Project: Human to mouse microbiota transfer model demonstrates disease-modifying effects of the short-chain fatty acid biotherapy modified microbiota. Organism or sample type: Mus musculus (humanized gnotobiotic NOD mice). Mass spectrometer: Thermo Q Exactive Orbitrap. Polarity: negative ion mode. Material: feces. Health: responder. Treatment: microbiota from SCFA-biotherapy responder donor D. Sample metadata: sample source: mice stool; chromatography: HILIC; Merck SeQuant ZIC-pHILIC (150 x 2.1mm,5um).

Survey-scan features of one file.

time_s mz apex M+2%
564 368.1458 2.6e5 -
564 331.1178 2.5e5 -
565 110.9756 2.6e6 -
565 399.0819 1.6e6 -
565 121.0294 1.5e6 -
565 223.1085 1.3e6 -
565 150.0559 7.0e5 -
565 371.0761 5.9e5 -
565 432.1229 5.0e5 -
565 123.0562 4.2e5 -
565 197.0565 3.3e5 -
565 324.1391 3.3e5 -
565 530.2562 2.8e5 -
566 372.1887 1.1e6 -
566 799.1717 5.9e5 -
566 154.0144 4.4e5 -
566 181.0981 3.9e5 -
566 316.0342 3.3e5 -
566 271.0940 3.2e5 -
566 282.0616 2.6e5 -
567 333.0801 4.2e5 -
567 173.0930 3.7e5 -
567 227.0229 3.6e5 -
568 267.0472 9.3e5 -
568 144.0665 8.4e5 -
568 215.0667 3.5e5 -
568 323.1363 1.7e6 -
568 275.0711 8.7e5 -
568 201.0516 8.3e5 -
568 153.0376 4.7e5 -
568 116.0716 3.6e5 -
568 342.1206 3.5e5 -
568 163.0399 3.1e5 -
568 257.0454 3.0e5 -
568 222.0880 2.7e5 -
569 126.0196 1.7e6 -
569 204.0511 1.5e6 -
569 403.1720 1.5e6 -
569 123.0450 8.7e5 -
569 101.0242 8.0e5 -
569 240.0279 7.5e5 -
569 201.0226 3.9e5 -
569 368.0988 3.7e5 -
569 392.1459 2.9e5 -
569 804.8474 2.9e5 -
569 399.1411 2.8e5 -
569 456.1768 2.7e5 -
569 242.0250 2.6e5 -
570 246.0980 1.4e6 -
570 213.0880 1.2e6 -
570 371.2183 9.8e5 -
570 285.0614 6.3e5 -
570 135.0450 4.3e5 -
570 353.1708 4.1e5 -
570 334.1046 3.7e5 -
570 249.0982 3.4e5 -
570 289.1407 3.2e5 -
571 196.0283 2.9e6 -
571 306.1004 7.2e5 -
571 255.0512 4.5e5 -
571 386.2044 4.4e5 -
571 207.0505 3.4e5 -
571 465.1508 2.5e5 -
572 164.0577 2.5e6 -
572 255.0872 2.2e6 -
572 208.0283 1.5e6 -
572 221.0455 9.4e5 -
572 190.0719 7.6e5 -
572 131.0348 3.4e5 -
572 219.1754 3.2e5 -
572 386.1087 2.8e5 -
572 259.0938 2.8e5 -
572 307.1017 2.7e5 -
572 389.1085 2.7e5 -
573 186.0488 1.0e6 -
573 262.1116 4.7e5 -
573 258.0624 2.6e5 -
574 307.1296 1.4e6 -
574 110.0246 3.9e5 -
574 125.0355 3.8e5 -
574 351.1555 3.3e5 -
574 211.0612 2.9e5 -
574 231.0984 2.9e5 -
575 183.0660 2.4e6 -
575 187.0247 7.5e5 -
575 276.0503 7.0e5 -
575 266.0664 6.9e5 -
575 198.0232 5.8e5 -
575 279.1347 4.1e5 -
575 539.1387 3.1e5 -
576 499.1662 1.3e6 -
576 203.1036 8.6e5 -
576 350.1084 8.3e5 -
576 315.1201 6.0e5 -
576 404.1737 3.4e5 -
576 301.1403 3.4e5 -
576 236.0676 3.3e5 -
576 356.0984 2.7e5 -
577 133.0505 1.7e6 -
577 209.0546 1.1e6 -
577 278.0691 9.7e5 -
577 302.0874 7.3e5 -
577 233.0124 5.4e5 -
577 162.0230 4.8e5 -
577 100.0039 2.9e5 -
578 274.1411 9.5e5 -
578 191.0196 8.1e5 -
578 218.0666 7.6e5 -
578 357.1191 6.7e5 -
578 139.0511 4.3e5 -
578 308.1331 3.0e5 -
578 275.0904 2.7e5 -
578 175.0246 1.5e6 -
578 193.0724 6.3e5 -
578 206.0127 5.3e5 -
578 173.0645 4.7e5 -
578 110.9579 4.7e5 -
578 413.0798 3.8e5 -
578 368.1463 3.5e5 -
578 383.1560 3.1e5 -
578 246.0614 3.0e5 -
578 206.1032 3.0e5 -
578 313.0922 3.0e5 -
578 180.9812 2.6e5 -
579 234.0982 1.5e6 -
579 198.0880 7.6e5 -
579 273.0876 7.6e5 -
579 229.0979 6.2e5 -
579 214.0356 6.0e5 -
579 210.0881 2.8e5 -
579 157.0141 2.6e5 -
580 256.1187 3.6e5 -
580 352.1031 2.7e5 -
580 335.1251 2.6e5 -
581 358.1980 6.4e5 -
581 343.1309 6.0e5 -
581 204.0304 4.4e5 -
581 178.5955 2.6e5 -
582 284.1132 3.7e5 -
582 201.0880 3.6e5 -
582 238.1084 3.2e5 -
582 328.1031 2.6e5 -
583 567.1346 2.2e6 -
583 191.0018 1.1e6 -
583 247.0708 2.6e5 -
584 236.0563 1.1e6 -
584 231.1238 1.0e6 -
584 342.1668 9.6e5 -
584 220.0363 3.5e5 -
584 290.0672 2.8e5 -
585 270.1291 9.9e5 -
585 262.0580 4.8e5 -
585 271.1301 4.6e5 -
585 336.1308 3.7e5 -
585 194.0456 3.5e5 -
585 197.1182 3.3e5 -
585 291.0718 2.8e5 -
586 254.1028 1.1e6 -
586 176.9862 7.3e5 -
586 568.1378 6.6e5 -
586 186.0407 4.1e5 -
586 428.1784 3.4e5 -
586 498.1346 3.2e5 -
586 161.0647 3.1e5 -
587 216.0509 2.7e6 -
587 193.0173 6.6e5 -
587 220.0643 6.4e5 -
587 341.0508 3.8e5 -
587 651.3089 2.9e5 -
588 375.1193 6.1e5 -
588 291.1090 5.3e5 -
588 252.0873 3.3e5 -
588 397.1257 3.1e5 -
588 1012.4907 2.8e5 -
588 415.0876 2.6e5 -
588 220.0823 1.8e6 -
588 451.0657 9.0e5 -
588 216.0596 4.6e5 -
588 156.0302 3.9e5 -
588 505.7436 3.6e5 -
588 246.0451 3.4e5 -
588 216.0336 3.0e5 -
588 160.0403 3.0e5 -
588 169.0618 2.8e5 -
589 324.0229 6.2e5 -
589 431.0964 4.1e5 -
589 342.0800 3.3e5 -
589 460.1202 3.3e5 -
589 281.0352 3.0e5 -
590 200.0563 2.8e6 -
590 265.0443 1.0e6 -
590 251.1035 7.8e5 -
590 282.0288 6.0e5 -
590 514.3245 5.6e5 -
590 205.0352 4.6e5 -
590 181.0175 4.5e5 -
590 260.0771 3.3e5 -
590 338.0882 3.1e5 -
590 210.9916 2.5e5 -
590 281.0660 2.5e5 -
591 258.0513 1.3e6 -
591 306.0574 8.9e5 -
591 275.0769 6.2e5 -
591 279.0384 5.8e5 -
591 271.0456 5.0e5 -
591 791.8436 3.0e5 -
591 305.0360 3.0e5 -
591 258.1095 2.8e5 -
592 361.1135 1.8e6 -
592 261.1343 6.9e5 -
592 301.0353 6.1e5 -
592 327.0442 5.1e5 -
592 316.1033 3.8e5 -
592 242.1026 3.5e5 -
592 487.3047 2.8e5 -
593 369.1120 4.4e5 -
593 334.1139 3.5e5 -
593 186.9705 2.9e5 -
593 569.1122 2.9e5 -
593 349.1126 2.6e5 -
594 174.0987 2.1e6 -
594 240.0876 2.0e6 -
594 327.0719 9.2e5 -
594 214.0448 6.5e5 -
594 198.0406 5.3e5 -
594 248.0558 3.9e5 -
594 321.0824 3.5e5 -
594 149.0454 3.5e5 -
594 171.0298 3.2e5 -
594 225.0513 3.1e5 -
594 140.9780 2.7e5 -
594 156.9429 2.6e5 -
595 147.0449 9.9e5 -
595 261.0616 5.8e5 -
595 249.0072 4.3e5 -
595 204.0645 3.7e5 -
595 362.1167 3.6e5 -
595 240.0532 2.9e5 -
595 355.1503 2.7e5 -
596 235.0820 2.1e6 13
596 230.1143 4.0e5 -
596 169.0982 2.9e5 -
597 259.1184 1.1e6 -
597 167.0348 9.7e5 -
597 165.0228 8.1e5 -
597 181.0868 2.8e5 -
597 272.0771 2.7e6 -
597 184.0726 6.6e5 -
597 304.1033 6.5e5 -
597 146.0457 5.9e5 -
597 245.0775 5.1e5 -
597 215.1035 4.4e5 -
597 247.0278 3.7e5 -
598 244.0824 2.3e6 -
598 275.1020 8.4e5 -
598 263.0228 3.4e5 -
598 90.0276 2.9e5 -
598 177.0767 2.7e5 -
599 245.1392 2.8e6 -
599 147.0298 6.4e5 -
599 270.0613 5.4e5 -
599 384.1417 4.0e5 -
599 379.1508 3.9e5 -
599 465.1497 3.7e5 -
599 228.0512 3.6e5 -
599 229.1081 3.3e5 -
599 334.0598 3.3e5 -
599 156.0777 3.0e5 -
600 122.0659 9.4e5 -
600 206.9806 6.8e5 -
600 207.0171 6.1e5 -
600 358.1730 4.6e5 -
600 348.0879 3.2e5 -
600 412.1714 3.1e5 -
600 122.0611 3.1e5 -
600 412.0541 3.0e5 -
600 311.1094 3.0e5 -
600 250.0721 2.9e5 -
601 248.1136 1.7e6 -
601 265.1190 1.4e6 -
601 323.0770 1.4e6 -
601 173.0816 1.1e6 -
601 456.1177 6.2e5 -
601 327.1179 5.9e5 -
601 357.2502 3.5e5 -
601 108.0453 3.4e5 -
601 204.9809 3.4e5 -
601 181.0619 3.2e5 -
601 114.0194 3.1e5 -
601 357.1303 3.0e5 -
601 293.0878 3.0e5 -
601 408.1768 2.9e5 -
602 193.0504 2.4e6 -
602 451.1935 1.2e6 -
602 202.0407 1.1e6 -
602 284.0773 5.3e5 -
602 659.3311 5.3e5 -
602 276.1081 3.4e5 -
602 171.0410 3.3e5 -
602 113.0355 2.9e5 -
602 100.0529 2.8e5 -
602 346.1143 2.7e5 -
603 410.0756 1.2e6 -
603 180.0665 4.5e5 -
603 493.0986 3.8e5 -
603 424.2081 3.6e5 -
603 268.9712 3.0e5 -
603 116.0715 3.0e5 -
603 421.1301 2.8e5 -
603 268.9972 2.7e5 -
603 282.0966 2.6e5 -
603 186.0487 2.5e5 -
604 228.9785 1.7e6 -
604 174.0406 1.3e6 -
604 173.5397 9.1e5 -
604 401.1567 4.3e5 -
604 389.1114 3.4e5 -
604 171.0719 3.2e5 -
604 432.0572 3.0e5 -
604 273.0972 3.0e5 -
604 284.0905 2.8e5 -
604 271.0934 2.7e5 -
604 243.0509 2.7e5 -
604 269.0802 2.6e5 -
605 198.0771 1.5e6 -
605 483.2352 4.0e5 -
605 305.1606 4.0e5 -
605 222.0994 3.0e5 -
605 660.3353 3.0e5 -
605 480.1713 2.5e5 -
606 347.1244 4.4e5 -
606 207.0287 4.2e5 -
606 309.1203 2.6e5 -
607 495.1186 9.3e5 -
607 202.1036 9.2e5 -
607 343.1501 8.1e5 -
607 333.0805 7.6e5 -
607 202.0351 7.1e5 -
607 398.0741 4.9e5 -
607 279.0965 3.7e5 -
607 228.0686 2.8e5 -
607 234.0626 2.8e5 -
607 206.9591 2.7e5 -
607 158.0457 1.1e6 -
607 257.1140 6.5e5 -
607 292.1039 6.0e5 -
607 329.1348 4.7e5 -
607 535.1565 2.7e5 -
608 201.0512 1.1e6 -
608 292.1400 6.4e5 -
608 350.1351 3.9e5 -
608 197.0053 3.3e5 -
608 156.9431 3.1e5 -
608 351.0851 2.6e5 -
609 149.0717 1.1e6 -
609 460.1923 5.0e5 -
609 337.1400 3.1e5 -
609 306.0637 3.0e5 -
609 162.0557 2.9e5 -
610 360.0919 4.4e5 -
610 280.0835 4.3e5 -
610 508.1652 4.1e5 -
610 242.1017 3.5e5 -
610 292.0819 3.2e5 -
610 273.1099 2.9e5 -
611 157.0129 1.9e6 -
611 181.0503 1.2e6 -
611 378.1302 7.3e5 -
611 384.0766 6.0e5 -
611 305.1160 4.7e5 -
611 343.1163 3.9e5 -
611 345.1299 3.1e5 -
612 136.0344 8.0e5 -
612 141.0191 5.4e5 -
612 326.1238 3.7e5 -
612 394.1347 3.5e5 -
612 302.0877 3.1e5 -
613 273.0379 1.2e6 -
613 385.0926 9.1e5 -
613 153.0390 4.9e5 -
613 223.0822 4.1e5 -
613 87.0085 4.0e5 -
613 159.0660 3.7e5 -
613 431.1772 3.7e5 -
613 342.1489 2.9e5 -
614 249.0613 2.6e6 -
614 303.1567 1.1e6 -
614 202.1086 8.5e5 -
614 112.0514 6.6e5 -
614 333.1300 3.1e5 -
614 291.1085 3.0e5 -
614 379.1501 2.6e5 -
615 228.0986 1.7e6 -
615 282.1210 1.0e6 -
615 327.1314 7.7e5 -
615 248.0653 6.8e5 -
615 539.1389 6.7e5 -
615 429.1624 3.6e5 -
616 202.0874 2.0e6 -
616 220.0724 1.4e6 -
